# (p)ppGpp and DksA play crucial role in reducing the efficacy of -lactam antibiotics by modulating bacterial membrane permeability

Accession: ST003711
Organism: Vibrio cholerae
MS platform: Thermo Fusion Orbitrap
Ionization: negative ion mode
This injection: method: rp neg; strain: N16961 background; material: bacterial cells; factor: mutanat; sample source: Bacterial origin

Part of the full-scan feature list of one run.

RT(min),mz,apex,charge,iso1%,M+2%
1.85,91.012,1.0e4,-,-,-
1.85,174.959,9.6e3,-,-,-
1.85,234.963,6.2e3,-,-,-
1.85,115.015,5.2e3,-,-,-
1.85,191.931,4.2e3,-,-,-
1.85,150.042,4.0e3,-,-,-
1.85,186.929,3.9e3,-,-,-
1.85,181.917,3.6e3,-,-,-
1.88,275.845,3.3e4,-,-,-
1.88,277.937,2.8e4,-,-,-
1.88,335.857,2.0e4,-,-,-
1.88,231.015,1.6e4,-,-,-
1.88,248.983,1.3e4,-,-,-
1.88,362.876,1.1e4,-,-,-
1.88,395.901,8.2e3,-,-,-
1.88,298.910,7.9e3,-,-,-
1.88,295.904,7.5e3,-,-,-
1.88,301.937,6.7e3,-,-,-
1.88,326.961,6.6e3,-,-,-
1.88,212.981,6.2e3,-,-,-
1.88,228.984,5.6e3,-,-,-
1.88,193.816,5.5e3,-,-,-
1.88,345.885,5.4e3,-,-,-
1.88,267.895,5.3e3,-,-,-
1.88,376.854,5.2e3,-,-,-
1.88,204.973,5.1e3,-,-,-
1.88,240.950,5.1e3,-,-,-
1.88,261.952,4.6e3,-,-,-
1.88,312.949,4.3e3,-,-,-
1.88,284.917,4.2e3,-,-,-
1.88,231.099,4.2e3,-,-,-
1.88,155.010,4.0e3,-,-,-
1.88,74.025,3.6e3,-,-,-
1.88,200.063,2.9e3,-,-,-
1.91,146.923,3.2e4,-,-,-
1.91,277.842,2.8e4,-,-,-
1.91,172.962,2.7e4,-,-,-
1.91,252.997,1.9e4,-,-,-
1.91,250.979,1.7e4,-,-,-
1.91,161.009,1.6e4,-,-,-
